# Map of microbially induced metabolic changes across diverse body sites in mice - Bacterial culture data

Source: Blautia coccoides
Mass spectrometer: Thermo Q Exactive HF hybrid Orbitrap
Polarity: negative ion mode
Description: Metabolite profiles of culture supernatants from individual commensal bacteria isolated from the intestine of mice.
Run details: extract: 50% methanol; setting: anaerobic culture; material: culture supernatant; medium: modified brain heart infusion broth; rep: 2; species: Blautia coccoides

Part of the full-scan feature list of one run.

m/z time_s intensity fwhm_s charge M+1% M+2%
100.926 3 1.3e4 3 - - -
100.926 10 1.6e4 2 - - -
100.926 12 1.5e4 6 - - -
100.914 13 1.9e4 14 - - -
115.897 16 1.1e4 5 - - -
100.926 20 1.6e4 12 - - -
117.924 22 2.1e4 4 - - -
100.914 26 2.3e4 6 - - -
100.926 26 1.6e4 3 - - -
100.952 27 2.1e4 28 - - -
100.926 29 1.4e4 3 - - -
198.863 29 3.9e4 20 - - -
239.058 29 2.7e4 2 - - -
410.220 29 2.0e4 2 - - -
260.058 30 4.4e4 2 - - -
239.128 30 2.5e4 2 - - -
297.732 32 3.5e4 30 - - -
295.735 32 3.0e4 30 1 14 -
288.053 32 1.9e4 3 - - -
299.729 32 1.7e4 29 1 16 -
167.836 33 8.7e4 3 - - -
169.833 33 7.8e4 3 - - -
223.027 33 7.6e4 3 - - -
132.867 33 7.4e4 3 - - -
100.952 33 4.1e4 4 - - -
134.864 33 4.0e4 10 - - -
311.221 33 3.7e4 2 - - -
180.066 33 3.5e4 2 - - -
115.943 33 3.3e4 4 1 11 -
146.927 33 3.0e4 29 - - -
171.831 33 2.9e4 3 - - -
134.865 33 2.9e4 4 - - -
100.914 33 2.6e4 4 - - -
169.834 33 2.5e4 3 - - -
115.897 33 2.1e4 4 - - -
171.830 33 2.0e4 3 - - -
136.862 33 1.6e4 11 - - -
271.227 33 1.3e4 3 - - -
100.914 34 3.6e4 5 - - -
163.897 34 3.3e4 8 - - -
164.071 34 2.9e4 5 - - -
115.897 34 2.7e4 14 - - -
212.936 34 2.4e4 5 - - -
119.907 34 2.1e4 4 - - -
109.040 34 1.3e4 7 - - -
165.894 34 1.2e4 4 - - -
157.011 35 8.7e4 4 - - -
131.071 35 7.5e4 3 - - -
90.933 35 7.4e4 3 - - -
148.918 35 7.4e4 3 - - -
194.923 35 6.9e4 3 - - -
500.782 35 6.7e4 5 - - -
138.019 35 4.9e4 3 - - -
235.925 35 4.7e4 4 - - -
102.948 35 4.2e4 4 - - -
201.957 35 4.1e4 4 - - -
330.103 35 4.0e4 4 - - -
97.931 35 3.8e4 4 - - -
101.941 35 3.7e4 5 - - -
188.948 35 3.0e4 5 - - -
260.915 35 3.0e4 2 - - -
139.944 35 3.0e4 5 - - -
543.779 35 2.8e4 3 - - -
84.990 35 2.7e4 4 - - -
92.929 35 2.7e4 2 - - -
202.907 35 2.5e4 8 - - -
136.894 35 2.4e4 3 - - -
184.934 35 2.4e4 4 - - -
502.777 35 2.3e4 5 - - -
133.014 35 2.2e4 5 - - -
243.967 35 2.2e4 4 - - -
498.782 35 1.9e4 4 - - -
117.019 35 1.8e4 7 - - -
258.914 35 1.7e4 3 - - -
188.932 35 1.5e4 4 - - -
185.949 35 1.5e4 3 - - -
87.008 35 1.4e4 5 - - -
180.972 35 1.4e4 4 - - -
338.857 35 1.4e4 2 - - -
270.941 35 1.3e4 5 - - -
142.050 35 1.2e4 11 - - -
159.065 35 1.1e4 4 - - -
144.942 35 1.0e4 4 - - -
110.933 35 1.0e4 5 - - -
100.926 35 7.6e4 5 1 5 -
128.959 35 7.2e4 5 - - -
246.846 35 4.7e4 5 - - -
102.956 35 4.4e4 5 - - -
145.931 35 3.3e4 4 - - -
189.920 35 3.2e4 5 - - -
158.081 35 2.8e4 11 - - -
125.873 35 2.5e4 10 - - -
111.019 35 2.0e4 5 - - -
136.051 35 2.0e4 9 - - -
180.899 35 1.9e4 4 - - -
83.930 35 1.6e4 5 - - -
116.035 35 1.6e4 5 - - -
248.843 35 1.6e4 5 - - -
299.918 35 1.5e4 6 - - -
144.066 35 1.3e4 10 - - -
104.953 35 1.3e4 5 - - -
254.878 35 1.2e4 5 - - -
217.864 35 1.1e4 6 - - -
205.839 36 7.8e4 6 - - -
207.836 36 7.6e4 6 - - -
244.849 36 4.9e4 5 - - -
160.841 36 2.1e4 10 - - -
209.833 36 2.0e4 6 - - -
215.867 36 1.7e4 6 - - -
127.870 36 1.1e4 10 - - -
100.926 38 3.1e4 4 - - -
215.885 38 2.3e4 10 - - -
269.836 38 1.7e4 6 - - -
156.012 38 9.0e4 5 1 5 3
297.732 38 6.5e4 4 1 10 45
295.735 38 4.9e4 4 1 10 -
291.784 38 2.7e4 5 1 11 85
131.944 38 2.0e4 7 - - -
271.833 38 1.7e4 6 - - -
257.818 38 1.2e4 6 - - -
153.868 39 7.6e4 10 - - -
155.865 39 5.0e4 10 - - -
167.836 39 4.2e4 7 - - -
169.833 39 3.3e4 7 - - -
230.868 39 3.2e4 6 - - -
298.855 39 1.8e4 3 - - -
169.834 39 1.7e4 5 - - -
249.842 39 1.6e4 2 - - -
171.831 39 1.6e4 5 - - -
171.830 39 1.2e4 6 - - -
121.029 40 9.2e4 4 1 4 -
166.050 40 6.0e4 3 - - -
159.011 40 5.2e4 3 - - -
431.182 40 4.9e4 3 - - -
141.019 40 3.5e4 3 - - -
112.040 40 1.7e4 3 - - -
123.008 40 1.2e4 3 - - -
314.833 40 1.1e4 7 - - -
200.092 41 9.8e4 3 - - -
195.113 41 7.7e4 5 1 10 -
131.071 41 5.2e4 3 - - -
184.934 41 2.4e4 2 - - -
148.918 41 2.1e4 2 - - -
156.102 41 2.0e4 3 - - -
90.933 41 1.9e4 2 - - -
159.065 41 1.2e4 3 - - -
135.894 41 7.4e4 4 - - -
192.928 41 6.0e4 3 - - -
146.923 41 5.8e4 2 - - -
100.926 41 5.7e4 3 - - -
152.035 41 5.2e4 3 - - -
84.009 41 5.0e4 4 - - -
157.011 41 4.7e4 3 - - -
110.035 41 4.2e4 4 - - -
139.944 41 3.5e4 3 - - -
132.900 41 3.5e4 5 - - -
102.956 41 3.2e4 4 - - -
200.128 41 3.1e4 3 - - -
84.990 41 2.5e4 3 - - -
214.086 41 2.0e4 3 - - -
137.891 41 2.0e4 7 - - -
194.923 41 1.9e4 2 - - -
133.014 41 1.9e4 3 - - -
191.019 41 1.8e4 4 - - -
180.066 41 1.8e4 4 - - -
88.988 41 1.4e4 4 - - -
138.055 41 1.4e4 3 - - -
150.889 41 1.3e4 4 - - -
169.863 41 1.1e4 4 - - -
201.801 42 1.0e5 9 - - -
187.097 42 1.0e5 3 - - -
182.988 42 8.1e4 4 - - -
329.232 42 6.3e4 4 1 16 -
300.937 42 4.6e4 4 - - -
213.069 42 4.2e4 2 - - -
213.888 42 4.1e4 10 - - -
193.815 42 3.9e4 10 - - -
229.097 42 3.6e4 3 - - -
170.045 42 3.6e4 2 - - -
145.050 42 3.0e4 4 - - -
181.097 42 2.7e4 2 - - -
128.928 42 2.5e4 4 - - -
162.838 42 2.1e4 11 - - -
181.086 42 2.1e4 3 - - -
115.897 42 2.0e4 7 - - -
228.993 42 1.8e4 4 - - -
73.970 42 1.8e4 4 - - -
386.170 42 1.5e4 4 - - -
233.048 42 1.2e4 2 - - -
152.071 42 1.1e4 4 - - -
192.066 42 1.1e4 3 - - -
107.956 43 7.0e4 2 - - -
100.952 43 5.1e4 3 - - -
253.793 43 4.2e4 4 - - -
121.004 43 3.4e4 3 - - -
141.020 43 3.1e4 3 - - -
146.927 43 3.0e4 4 - - -
255.790 43 2.8e4 4 - - -
115.943 43 2.8e4 5 1 11 -
139.001 43 2.7e4 2 - - -
243.065 43 2.1e4 2 - - -
141.923 43 2.0e4 4 - - -
144.955 43 1.9e4 5 - - -
255.821 43 1.7e4 3 - - -
269.787 43 1.6e4 3 - - -
280.951 43 1.5e4 2 - - -
353.717 43 1.4e4 5 - - -
177.040 43 1.3e4 4 - - -
218.824 43 1.3e4 5 - - -
261.774 43 1.2e4 8 - - -
340.165 43 1.0e4 3 - - -
235.819 44 9.6e4 4 - - -
198.863 44 8.1e4 4 - - -
194.905 44 7.2e4 4 - - -
245.848 44 5.1e4 4 1 10 -
273.901 44 4.9e4 3 - - -
232.931 44 4.5e4 9 1 13 -
100.945 44 4.3e4 3 - - -
232.824 44 3.8e4 4 - - -
202.856 44 3.6e4 4 - - -
205.914 44 3.2e4 3 - - -
100.914 44 3.1e4 10 - - -
100.926 44 2.5e4 3 - - -
237.816 44 2.4e4 4 - - -
334.743 44 2.4e4 5 - - -
193.929 44 2.3e4 2 - - -
242.853 44 2.3e4 4 - - -
307.879 44 2.0e4 4 - - -
219.832 44 1.9e4 7 - - -
218.816 44 1.5e4 4 - - -
290.852 44 1.4e4 4 - - -
300.783 44 1.4e4 4 1 34 -
144.890 44 1.3e4 9 - - -
293.781 44 1.2e4 3 - - -
131.944 44 1.2e4 7 - - -
220.813 44 1.1e4 4 - - -
187.941 44 1.0e5 8 - - -
157.900 44 9.9e4 4 1 14 -
94.004 44 7.7e4 7 - - -
118.926 44 6.0e4 7 - - -
399.699 44 4.8e4 5 1 40 -
269.044 44 4.1e4 6 - - -
176.874 44 2.4e4 4 - - -
229.936 44 2.0e4 8 - - -
106.986 44 1.5e4 3 - - -
188.941 44 1.2e4 8 - - -
114.934 45 9.7e4 7 - - -
226.829 46 5.3e4 5 - - -
416.702 46 3.1e4 5 - - -
186.924 46 2.0e4 4 - - -
140.931 46 1.6e4 4 - - -
417.702 46 1.4e4 5 - - -
249.806 46 1.3e4 4 - - -
183.929 46 1.1e4 4 - - -
316.777 47 6.9e4 5 1 35 9
217.853 47 4.0e4 6 1 8 -
214.858 47 1.7e4 6 - - -
256.845 47 1.4e4 5 - - -
314.783 47 1.2e4 5 - - -
234.927 47 1.2e4 4 - - -
257.855 47 1.2e4 6 - - -
328.777 47 1.2e4 5 1 35 -
284.840 47 1.1e4 6 1 26 -
183.897 47 9.5e4 4 - - -
275.832 47 7.7e4 4 - - -
185.895 47 4.1e4 4 - - -
137.904 47 3.5e4 4 - - -
277.830 47 3.4e4 4 - - -
206.903 47 2.8e4 3 - - -
299.775 47 2.3e4 6 - - -
185.894 47 2.2e4 4 - - -
57.975 47 1.6e4 6 - - -
139.903 47 1.5e4 3 - - -
187.892 47 1.2e4 4 - - -
235.895 47 1.2e4 5 - - -
208.901 47 1.1e4 3 - - -
231.088 47 1.1e4 7 - - -
100.926 47 1.0e4 3 - - -
244.003 48 9.9e4 3 - - -
173.925 48 9.6e4 4 - - -
199.850 48 4.6e4 12 - - -
231.032 48 2.3e4 3 - - -
129.936 48 2.3e4 4 - - -
294.829 48 1.8e4 7 - - -
161.913 48 1.7e4 5 - - -
253.016 48 1.4e4 3 - - -
277.019 48 1.4e4 3 - - -
200.850 48 1.2e4 13 - - -
224.802 49 1.0e5 4 - - -
61.988 49 8.2e4 7 - - -
178.880 49 7.9e4 4 1 2 43
108.935 49 7.5e4 5 - - -
157.871 49 6.4e4 4 - - -
318.736 49 5.9e4 8 - - -
249.807 49 5.2e4 4 - - -
138.019 49 4.8e4 4 - - -
157.870 49 4.4e4 4 - - -
226.801 49 3.6e4 4 - - -
121.913 49 3.6e4 2 - - -
151.947 49 3.5e4 4 - - -
110.933 49 3.4e4 5 - - -
215.001 49 2.8e4 4 - - -
190.841 49 2.2e4 2 - - -
152.925 49 2.1e4 3 - - -
226.799 49 2.0e4 5 - - -
234.831 49 2.0e4 3 - - -
93.009 49 1.9e4 6 - - -
98.906 49 1.4e4 3 - - -
228.797 49 1.3e4 4 - - -
245.003 49 1.1e4 2 - - -
180.865 49 1.1e4 2 - - -
159.886 49 1.1e4 2 - - -
217.016 50 7.9e4 3 - - -
215.845 50 1.5e4 3 - - -
125.035 50 1.3e4 5 - - -
131.071 50 7.9e4 3 - - -
189.920 50 6.4e4 4 - - -
468.999 50 5.1e4 2 - - -
454.983 50 3.7e4 2 - - -
187.097 50 3.5e4 3 - - -
299.160 50 2.1e4 2 - - -
214.053 50 1.6e4 2 - - -
106.041 50 1.4e4 4 - - -
83.930 50 1.4e4 11 - - -
178.050 50 1.2e4 3 - - -
139.039 50 1.1e4 2 - - -
225.112 51 1.0e5 6 1 11 -
138.055 51 7.1e4 3 - - -
100.926 51 5.8e4 4 1 4 -
117.055 51 5.1e4 4 - - -
101.941 51 3.5e4 9 - - -
214.107 51 3.3e4 2 - - -
97.931 51 2.5e4 13 - - -
173.081 51 2.3e4 5 - - -
145.931 51 2.1e4 9 - - -
124.040 51 2.1e4 5 - - -
208.097 51 2.0e4 3 - - -
146.927 51 2.0e4 5 - - -
118.924 51 1.7e4 11 - - -
136.051 51 1.6e4 5 - - -
235.925 51 1.2e4 10 - - -
83.025 52 7.9e4 4 - - -
125.024 52 7.0e4 3 - - -
329.232 52 6.4e4 8 1 15 -
313.835 52 4.8e4 10 1 9 -
110.024 52 4.5e4 5 - - -
328.808 52 3.9e4 10 - - -
162.055 52 3.3e4 7 - - -
166.053 52 2.0e4 12 - - -
143.034 52 1.5e4 10 - - -
153.055 52 1.4e4 6 - - -
127.039 52 1.3e4 12 - - -
214.144 52 1.1e4 3 - - -
99.045 52 1.1e4 4 - - -
236.816 53 5.0e4 11 - - -
235.819 53 3.8e4 11 - - -
100.926 53 3.8e4 3 - - -
245.848 53 2.0e4 5 - - -
310.840 53 2.0e4 10 - - -
232.824 53 1.8e4 5 - - -
163.897 53 1.3e4 4 - - -
269.787 53 1.3e4 6 1 22 60
237.816 53 1.2e4 12 - - -
184.061 53 2.1e4 7 - - -
110.035 53 1.9e4 10 - - -
289.972 53 1.3e4 5 - - -
140.035 54 6.3e4 7 - - -
214.086 54 2.4e4 4 - - -
153.030 54 1.6e4 4 - - -
109.029 55 7.7e4 4 - - -
187.097 55 3.7e4 3 - - -
323.097 55 3.1e4 3 - - -
153.019 55 2.7e4 3 - - -
345.079 55 2.4e4 2 - - -
305.967 55 2.4e4 3 - - -
321.885 55 2.1e4 3 - - -
323.882 55 2.0e4 3 - - -
245.006 55 1.9e4 3 - - -
328.957 55 1.7e4 4 - - -
261.977 55 1.6e4 3 - - -
261.970 55 1.3e4 3 - - -
219.003 55 1.2e4 3 - - -
183.933 56 9.7e4 9 - - -
171.027 56 4.6e4 4 - - -
128.959 56 4.3e4 10 - - -
157.967 56 3.6e4 3 - - -
115.943 56 2.5e4 8 - - -
146.927 56 2.2e4 5 - - -
268.079 56 2.2e4 3 - - -
330.103 56 2.0e4 16 1 11 -
157.930 56 1.6e4 4 - - -
139.944 56 1.4e4 10 - - -
225.043 56 1.3e4 7 - - -
101.924 56 1.2e4 11 - - -
246.846 56 1.2e4 6 - - -
150.889 56 1.2e4 5 - - -
159.065 56 1.1e4 6 - - -
190.928 56 9.5e4 11 1 3 3
146.938 56 7.2e4 11 - - -
128.035 56 6.4e4 7 1 4 -
